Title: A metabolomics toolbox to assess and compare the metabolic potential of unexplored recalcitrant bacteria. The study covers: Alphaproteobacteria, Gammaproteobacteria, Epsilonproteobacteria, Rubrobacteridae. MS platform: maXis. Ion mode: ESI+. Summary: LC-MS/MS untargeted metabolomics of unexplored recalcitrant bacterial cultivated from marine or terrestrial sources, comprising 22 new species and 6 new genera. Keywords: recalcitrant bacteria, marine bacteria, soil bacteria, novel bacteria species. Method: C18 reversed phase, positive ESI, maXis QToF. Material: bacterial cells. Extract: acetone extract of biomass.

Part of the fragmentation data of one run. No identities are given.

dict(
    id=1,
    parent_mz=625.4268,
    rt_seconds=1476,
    mz_array=[625.4269, 624.4471, 624.9450],
    intensity_array=[100, 4, 2]
)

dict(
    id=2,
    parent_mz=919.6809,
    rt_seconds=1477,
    mz_array=[919.6820, 265.9633],
    intensity_array=[100, 1]
)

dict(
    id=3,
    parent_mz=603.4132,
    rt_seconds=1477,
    mz_array=[603.4124, 265.9610, 226.9513, 90.9768, 129.9878],
    intensity_array=[100, 4, 2, 1, 1]
)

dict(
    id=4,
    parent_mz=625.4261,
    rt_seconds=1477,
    mz_array=[625.4260, 590.4044],
    intensity_array=[100, 1]
)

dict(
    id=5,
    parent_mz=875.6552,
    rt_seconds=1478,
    mz_array=[875.6537, 226.9510, 362.9259, 873.6140, 265.9619, 90.9766, 873.1068],
    intensity_array=[100, 6, 5, 4, 4, 4, 3]
)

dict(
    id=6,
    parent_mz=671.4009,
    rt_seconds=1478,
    mz_array=[603.4133, 603.9160, 604.4179, 265.9615, 604.9133, 129.9869, 226.9509, 634.9323],
    intensity_array=[100, 74, 34, 14, 7, 6, 5, 5]
)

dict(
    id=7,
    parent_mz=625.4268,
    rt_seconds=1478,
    mz_array=[625.4260, 624.4462, 624.9498, 624.4200],
    intensity_array=[100, 1, 1, 1]
)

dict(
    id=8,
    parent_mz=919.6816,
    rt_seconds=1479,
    mz_array=[919.6822, 129.9875, 265.9623],
    intensity_array=[100, 1, 1]
)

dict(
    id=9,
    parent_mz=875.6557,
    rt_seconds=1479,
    mz_array=[875.6561, 226.9511, 873.1141, 873.6169, 265.9619],
    intensity_array=[100, 2, 2, 1, 1]
)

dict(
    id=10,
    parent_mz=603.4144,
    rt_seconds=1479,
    mz_array=[603.4136, 265.9619, 226.9521],
    intensity_array=[100, 10, 3]
)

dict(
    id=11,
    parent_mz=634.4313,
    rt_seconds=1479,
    mz_array=[634.4321, 226.9515, 90.9765, 603.4161, 603.9181],
    intensity_array=[100, 9, 6, 5, 4]
)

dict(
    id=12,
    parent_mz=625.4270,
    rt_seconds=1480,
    mz_array=[625.4268, 624.9490, 624.4489],
    intensity_array=[100, 1, 1]
)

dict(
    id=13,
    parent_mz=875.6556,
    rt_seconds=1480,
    mz_array=[875.6555, 226.9509, 873.1145],
    intensity_array=[100, 1, 1]
)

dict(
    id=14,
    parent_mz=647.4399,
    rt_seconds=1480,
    mz_array=[647.4395, 612.4179, 612.9191, 581.3970, 613.4247],
    intensity_array=[100, 4, 2, 2, 2]
)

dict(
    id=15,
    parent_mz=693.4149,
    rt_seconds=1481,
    mz_array=[625.4268, 625.9281, 626.4302, 129.9869, 626.9346, 589.4771, 690.9894],
    intensity_array=[100, 67, 29, 9, 5, 5, 3]
)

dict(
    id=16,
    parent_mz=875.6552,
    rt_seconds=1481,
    mz_array=[875.6556],
    intensity_array=[100]
)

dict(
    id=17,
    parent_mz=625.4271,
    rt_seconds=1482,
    mz_array=[625.4269, 624.4479, 624.9504],
    intensity_array=[100, 1, 1]
)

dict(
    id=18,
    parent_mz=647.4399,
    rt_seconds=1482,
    mz_array=[647.4407, 644.9445, 612.4204],
    intensity_array=[100, 1, 1]
)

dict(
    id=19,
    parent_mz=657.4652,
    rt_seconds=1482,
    mz_array=[589.4786, 590.4820, 625.4277, 625.9296, 90.9766, 591.4853, 655.5126, 626.4305],
    intensity_array=[100, 40, 24, 16, 10, 7, 5, 4]
)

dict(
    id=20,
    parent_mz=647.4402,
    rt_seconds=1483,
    mz_array=[647.4405, 307.2622, 309.2795],
    intensity_array=[100, 1, 1]
)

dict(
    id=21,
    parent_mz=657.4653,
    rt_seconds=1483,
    mz_array=[589.4786, 590.4821, 90.9767, 625.4271, 625.9288, 591.4852, 655.5125, 626.4311],
    intensity_array=[100, 42, 17, 11, 8, 8, 4, 4]
)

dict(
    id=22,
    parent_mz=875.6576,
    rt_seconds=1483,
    mz_array=[875.6558],
    intensity_array=[100]
)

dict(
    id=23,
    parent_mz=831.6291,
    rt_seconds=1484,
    mz_array=[831.6300, 129.9870],
    intensity_array=[100, 4]
)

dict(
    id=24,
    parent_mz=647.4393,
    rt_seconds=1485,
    mz_array=[647.4399, 309.2779, 307.2640],
    intensity_array=[100, 1, 1]
)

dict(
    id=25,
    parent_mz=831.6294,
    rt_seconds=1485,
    mz_array=[831.6293, 831.1089],
    intensity_array=[100, 2]
)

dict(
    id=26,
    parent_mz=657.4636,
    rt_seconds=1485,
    mz_array=[589.4784, 590.4822, 90.9764, 591.4869, 625.4280],
    intensity_array=[100, 33, 17, 6, 3]
)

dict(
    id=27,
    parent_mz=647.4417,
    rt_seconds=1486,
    mz_array=[647.4406, 307.2631, 309.2781],
    intensity_array=[100, 1, 1]
)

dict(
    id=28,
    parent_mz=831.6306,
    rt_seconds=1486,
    mz_array=[831.6296, 830.6077],
    intensity_array=[100, 1]
)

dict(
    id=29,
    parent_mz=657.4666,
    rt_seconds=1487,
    mz_array=[589.4788, 590.4814, 90.9765, 591.4833, 625.4265, 625.9307],
    intensity_array=[100, 38, 13, 7, 4, 2]
)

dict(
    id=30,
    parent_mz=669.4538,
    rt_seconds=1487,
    mz_array=[669.4529, 634.9346, 129.9876, 634.4335],
    intensity_array=[100, 2, 2, 2]
)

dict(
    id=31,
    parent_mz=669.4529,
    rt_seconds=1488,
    mz_array=[669.4531, 129.9876, 307.2617, 634.4316, 634.9346, 309.2784, 563.4641],
    intensity_array=[100, 2, 1, 1, 1, 1, 1]
)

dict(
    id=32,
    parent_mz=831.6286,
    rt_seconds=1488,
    mz_array=[831.6292, 129.9874, 265.9620],
    intensity_array=[100, 2, 2]
)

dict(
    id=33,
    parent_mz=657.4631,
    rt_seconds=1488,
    mz_array=[589.4786, 590.4821, 90.9768, 625.4276, 591.4852, 625.9255],
    intensity_array=[100, 38, 17, 8, 5, 4]
)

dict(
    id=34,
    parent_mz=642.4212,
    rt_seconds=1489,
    mz_array=[642.4222, 307.2639],
    intensity_array=[100, 3]
)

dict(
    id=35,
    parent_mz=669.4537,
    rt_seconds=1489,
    mz_array=[669.4529, 309.2786, 129.9874, 307.2633, 85.9976, 563.4619],
    intensity_array=[100, 2, 2, 1, 1, 1]
)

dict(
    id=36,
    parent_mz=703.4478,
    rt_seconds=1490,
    mz_array=[669.4540, 669.9556, 670.4570, 670.9594, 647.4393, 647.9423, 226.9513],
    intensity_array=[100, 82, 34, 9, 5, 4, 3]
)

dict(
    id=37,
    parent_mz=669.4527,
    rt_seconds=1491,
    mz_array=[669.4532, 309.2778, 307.2623, 129.9875],
    intensity_array=[100, 2, 1, 1]
)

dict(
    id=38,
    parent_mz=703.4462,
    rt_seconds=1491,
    mz_array=[669.4532, 669.9554, 670.4567, 670.9572, 226.9509, 671.4599],
    intensity_array=[100, 74, 35, 10, 3, 2]
)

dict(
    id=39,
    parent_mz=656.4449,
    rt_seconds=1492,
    mz_array=[656.4462, 589.4793, 590.4831, 90.9768, 283.2624],
    intensity_array=[100, 9, 3, 2, 1]
)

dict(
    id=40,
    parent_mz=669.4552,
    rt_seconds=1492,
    mz_array=[669.4548, 603.4957, 307.2630, 309.2782, 310.2830],
    intensity_array=[100, 2, 1, 1, 1]
)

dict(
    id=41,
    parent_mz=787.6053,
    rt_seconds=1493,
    mz_array=[787.6033, 669.4544, 669.9553],
    intensity_array=[100, 10, 7]
)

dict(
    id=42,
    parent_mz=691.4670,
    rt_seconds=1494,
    mz_array=[691.4660, 656.4441, 656.9474, 309.2777, 657.4495, 307.2644],
    intensity_array=[100, 4, 4, 2, 1, 1]
)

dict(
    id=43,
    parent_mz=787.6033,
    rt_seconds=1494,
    mz_array=[787.6036, 669.4543, 669.9555],
    intensity_array=[100, 8, 4]
)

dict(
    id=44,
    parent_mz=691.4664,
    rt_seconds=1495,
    mz_array=[691.4657, 309.2783, 307.2626, 310.2801, 656.4458, 656.9443],
    intensity_array=[100, 2, 1, 1, 1, 1]
)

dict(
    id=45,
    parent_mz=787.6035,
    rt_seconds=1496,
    mz_array=[787.6046, 669.4538],
    intensity_array=[100, 4]
)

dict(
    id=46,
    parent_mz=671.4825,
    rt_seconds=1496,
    mz_array=[669.4532, 669.9541, 603.4931, 604.4960, 90.9764, 265.9612],
    intensity_array=[100, 94, 14, 6, 5, 3]
)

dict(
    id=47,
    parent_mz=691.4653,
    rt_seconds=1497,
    mz_array=[691.4662, 309.2783, 307.2626, 310.2808, 81.0695, 308.2659],
    intensity_array=[100, 3, 2, 1, 1, 1]
)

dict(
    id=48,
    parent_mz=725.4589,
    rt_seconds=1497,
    mz_array=[691.4651, 691.9674, 692.4691, 692.9702, 723.4924, 669.9554, 693.4717],
    intensity_array=[100, 78, 37, 11, 4, 3, 3]
)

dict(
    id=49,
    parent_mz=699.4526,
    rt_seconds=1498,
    mz_array=[699.4529, 669.4532, 697.4957],
    intensity_array=[100, 10, 8]
)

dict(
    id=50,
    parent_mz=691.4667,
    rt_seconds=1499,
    mz_array=[691.4662, 309.2788, 307.2630, 310.2812, 308.2663],
    intensity_array=[100, 3, 2, 1, 1]
)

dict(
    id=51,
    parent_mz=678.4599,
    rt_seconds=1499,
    mz_array=[678.4579, 283.2634, 642.4230],
    intensity_array=[100, 2, 1]
)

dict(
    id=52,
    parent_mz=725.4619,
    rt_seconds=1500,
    mz_array=[691.4659, 691.9678, 692.4692, 692.9725, 723.4916, 693.4710],
    intensity_array=[100, 79, 32, 12, 3, 3]
)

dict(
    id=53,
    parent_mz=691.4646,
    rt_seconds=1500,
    mz_array=[691.4654, 309.2781, 307.2630, 310.2815, 308.2671],
    intensity_array=[100, 3, 2, 1, 1]
)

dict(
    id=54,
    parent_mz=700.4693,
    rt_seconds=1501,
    mz_array=[700.4694, 669.4537, 669.9547, 281.2463],
    intensity_array=[100, 13, 6, 4]
)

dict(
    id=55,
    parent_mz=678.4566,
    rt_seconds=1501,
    mz_array=[678.4570, 283.2626],
    intensity_array=[100, 2]
)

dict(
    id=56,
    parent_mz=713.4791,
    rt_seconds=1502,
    mz_array=[713.4791, 678.9598, 678.4580, 265.9618, 309.2800, 129.9875, 304.9734],
    intensity_array=[100, 8, 6, 4, 3, 3, 3]
)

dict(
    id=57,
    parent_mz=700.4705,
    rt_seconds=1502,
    mz_array=[700.4692, 669.4523, 226.9508, 669.9542, 90.9761, 281.2462, 362.9246],
    intensity_array=[100, 7, 5, 4, 3, 3, 2]
)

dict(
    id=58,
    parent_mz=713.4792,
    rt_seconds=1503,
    mz_array=[713.4794, 309.2785, 265.9612, 307.2627, 304.9731, 678.9603, 129.9870, 678.4592, 226.9510, 85.9972],
    intensity_array=[100, 4, 3, 2, 1, 1, 1, 1, 1, 1]
)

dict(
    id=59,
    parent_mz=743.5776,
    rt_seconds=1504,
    mz_array=[743.5774, 713.4783, 265.9610, 226.9510, 691.4626, 713.9780, 90.9764, 691.9684, 129.9867],
    intensity_array=[100, 23, 14, 10, 6, 6, 5, 4, 4]
)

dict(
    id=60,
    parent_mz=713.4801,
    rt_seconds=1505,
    mz_array=[713.4799, 309.2793, 307.2636, 265.9626, 304.9727, 129.9878, 308.2667, 226.9504],
    intensity_array=[100, 3, 2, 2, 1, 1, 1, 1]
)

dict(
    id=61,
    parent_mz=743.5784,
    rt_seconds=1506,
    mz_array=[743.5770, 713.4802, 265.9623, 226.9504, 713.9789, 90.9767, 691.4659, 129.9868, 691.9683],
    intensity_array=[100, 55, 18, 16, 16, 8, 6, 6, 5]
)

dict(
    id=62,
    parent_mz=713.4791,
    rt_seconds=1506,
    mz_array=[713.4790, 309.2786, 307.2629, 265.9621, 310.2822, 129.9869, 95.0855, 304.9731],
    intensity_array=[100, 3, 2, 2, 1, 1, 1, 1]
)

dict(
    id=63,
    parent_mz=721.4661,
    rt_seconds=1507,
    mz_array=[721.4685, 691.4656, 719.5137],
    intensity_array=[100, 6, 5]
)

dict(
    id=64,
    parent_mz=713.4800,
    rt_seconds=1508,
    mz_array=[713.4796, 309.2784, 307.2628, 265.9621, 310.2833, 129.9871],
    intensity_array=[100, 3, 2, 1, 1, 1]
)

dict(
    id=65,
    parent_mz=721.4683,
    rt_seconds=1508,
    mz_array=[721.4683, 691.4697, 719.5092],
    intensity_array=[100, 7, 7]
)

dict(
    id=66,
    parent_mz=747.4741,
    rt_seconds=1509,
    mz_array=[713.4805, 713.9820, 714.4826, 714.9852, 745.5063],
    intensity_array=[100, 91, 40, 16, 5]
)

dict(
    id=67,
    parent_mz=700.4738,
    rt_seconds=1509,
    mz_array=[700.4718, 226.9514, 697.9962, 362.9267, 90.9766, 615.4349],
    intensity_array=[100, 6, 3, 3, 3, 2]
)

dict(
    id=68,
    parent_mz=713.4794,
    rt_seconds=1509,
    mz_array=[713.4807, 309.2794, 307.2632, 265.9625, 129.9875, 304.9733, 310.2829, 308.2676],
    intensity_array=[100, 3, 2, 2, 1, 1, 1, 1]
)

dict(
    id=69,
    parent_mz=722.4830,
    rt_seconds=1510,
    mz_array=[722.4819, 691.4688, 691.9692, 720.0118, 720.5152],
    intensity_array=[100, 17, 10, 6, 4]
)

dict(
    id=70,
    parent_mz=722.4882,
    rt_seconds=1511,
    mz_array=[722.4836, 691.4670, 720.0095, 265.9623],
    intensity_array=[100, 6, 4, 3]
)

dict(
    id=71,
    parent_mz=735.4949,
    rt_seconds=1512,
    mz_array=[735.4927, 700.4713, 700.9702, 309.2767],
    intensity_array=[100, 4, 3, 3]
)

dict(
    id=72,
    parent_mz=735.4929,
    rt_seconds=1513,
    mz_array=[735.4936, 309.2791, 700.4715, 701.4775],
    intensity_array=[100, 2, 2, 2]
)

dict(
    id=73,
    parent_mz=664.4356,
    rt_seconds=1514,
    mz_array=[664.4363, 663.4628, 663.9523],
    intensity_array=[100, 7, 4]
)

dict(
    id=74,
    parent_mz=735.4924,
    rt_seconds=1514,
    mz_array=[735.4928, 309.2789, 307.2631, 310.2825],
    intensity_array=[100, 2, 2, 1]
)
